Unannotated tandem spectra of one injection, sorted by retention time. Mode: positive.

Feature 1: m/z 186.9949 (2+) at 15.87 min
strong (>30%): 104.9922

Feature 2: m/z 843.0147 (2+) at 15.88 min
strong (>30%): 186.9951 268.9976 104.9921

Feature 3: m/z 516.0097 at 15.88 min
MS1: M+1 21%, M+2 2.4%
strong (>30%): 104.9922 186.9952
medium (5-30%): 187.9986 105.9955
weak (<5%): 270.0011 268.9978

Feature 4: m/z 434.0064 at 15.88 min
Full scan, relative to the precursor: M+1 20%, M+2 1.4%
strong (>30%): 104.9922
medium (5-30%): 105.9955 186.9952 187.9986

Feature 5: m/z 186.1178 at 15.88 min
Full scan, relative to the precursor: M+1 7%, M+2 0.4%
strong (>30%): 186.1180
weak (<5%): 161.1144 76.9027 52.9684 79.9036 52.9561 62.0178

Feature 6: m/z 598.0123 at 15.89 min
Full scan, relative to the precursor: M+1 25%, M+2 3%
strong (>30%): 104.9922 186.9951
medium (5-30%): 187.9985 105.9955 268.9977 270.0011

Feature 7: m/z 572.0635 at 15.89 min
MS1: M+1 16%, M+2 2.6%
strong (>30%): 162.0499
weak (<5%): 104.9922 186.9951 244.0526

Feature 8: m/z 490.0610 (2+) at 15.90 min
strong (>30%): 162.0499
weak (<5%): 104.9921

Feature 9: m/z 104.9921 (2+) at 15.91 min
strong (>30%): 124.5858 116.6950 109.7916 88.2604 83.7773 94.6958 73.9133 91.6098 73.9156 52.3866 57.5003 59.2500 66.4203 58.6946

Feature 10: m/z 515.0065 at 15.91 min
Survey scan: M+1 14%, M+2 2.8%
strong (>30%): 104.9922 186.9952
weak (<5%): 268.9978

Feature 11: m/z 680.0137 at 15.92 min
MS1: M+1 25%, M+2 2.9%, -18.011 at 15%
strong (>30%): 186.9951 104.9921 187.9985
medium (5-30%): 268.9977 270.0011 105.9955

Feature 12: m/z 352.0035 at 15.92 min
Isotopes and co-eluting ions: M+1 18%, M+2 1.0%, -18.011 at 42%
strong (>30%): 104.9922 105.9955
medium (5-30%): 186.9952 187.9985

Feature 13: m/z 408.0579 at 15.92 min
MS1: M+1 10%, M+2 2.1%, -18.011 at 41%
strong (>30%): 162.0499

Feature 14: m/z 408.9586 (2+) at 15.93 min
strong (>30%): 104.9922 80.9477
medium (5-30%): 162.0499 186.9951 163.0532
weak (<5%): 162.9507

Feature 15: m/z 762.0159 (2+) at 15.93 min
strong (>30%): 186.9951 104.9921 268.9976
medium (5-30%): 187.9984 270.0010 105.9955

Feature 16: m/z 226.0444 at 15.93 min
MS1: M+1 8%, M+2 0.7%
strong (>30%): 226.0447
medium (5-30%): 185.1147
weak (<5%): 118.9955 117.9874 51.0118

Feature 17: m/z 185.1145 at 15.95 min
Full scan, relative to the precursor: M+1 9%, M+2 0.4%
strong (>30%): 185.1147
weak (<5%): 155.2339 103.9919 153.7246 95.2372 76.4242 84.3147 66.7440 113.5829 94.4321

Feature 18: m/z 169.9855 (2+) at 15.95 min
strong (>30%): 169.9857
weak (<5%): 111.0916 79.5385 154.1158 166.2825 179.6411 69.3671

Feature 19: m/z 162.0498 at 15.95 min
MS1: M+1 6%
strong (>30%): 162.0500
weak (<5%): 91.6203 135.0969

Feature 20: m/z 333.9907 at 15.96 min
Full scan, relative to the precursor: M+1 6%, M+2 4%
strong (>30%): 169.9856

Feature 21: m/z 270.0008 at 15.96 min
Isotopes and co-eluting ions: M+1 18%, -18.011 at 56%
strong (>30%): 104.9922 105.9955

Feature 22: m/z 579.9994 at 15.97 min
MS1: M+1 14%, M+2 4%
strong (>30%): 169.9856
medium (5-30%): 251.9883
weak (<5%): 104.9922 186.9951

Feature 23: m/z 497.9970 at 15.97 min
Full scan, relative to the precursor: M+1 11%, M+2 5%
strong (>30%): 169.9856
medium (5-30%): 251.9883
weak (<5%): 104.9922

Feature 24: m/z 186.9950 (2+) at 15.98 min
strong (>30%): 104.9922

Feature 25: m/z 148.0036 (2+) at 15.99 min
strong (>30%): 148.0038
weak (<5%): 167.2394 97.6804 69.4754 76.1367 81.2468 132.0895 95.3829 89.3257 82.2076 51.2219 98.0733 98.5577 87.4581 87.1017 65.6273 59.5663 61.5377 52.6271

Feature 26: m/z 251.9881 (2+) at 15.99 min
strong (>30%): 169.9857

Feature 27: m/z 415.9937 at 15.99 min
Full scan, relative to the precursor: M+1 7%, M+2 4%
strong (>30%): 169.9856
weak (<5%): 251.9883

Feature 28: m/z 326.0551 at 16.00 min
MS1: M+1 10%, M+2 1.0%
strong (>30%): 162.0499

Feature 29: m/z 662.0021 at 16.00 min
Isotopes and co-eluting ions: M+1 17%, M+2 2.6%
strong (>30%): 169.9856 251.9882
medium (5-30%): 333.9909
weak (<5%): 104.9921 186.9951

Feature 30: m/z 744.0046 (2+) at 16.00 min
strong (>30%): 169.9855 251.9882
medium (5-30%): 333.9908 186.9951 104.9921
weak (<5%): 268.9977

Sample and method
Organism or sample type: Mus musculus
Instrument: Thermo Exactive Plus Orbitrap
Time: 9 h
Genotype: wild type
Method: HILIC, positive mode
Treatment: cystine starvation plus LPS
Material: bone marrow-derived macrophages
This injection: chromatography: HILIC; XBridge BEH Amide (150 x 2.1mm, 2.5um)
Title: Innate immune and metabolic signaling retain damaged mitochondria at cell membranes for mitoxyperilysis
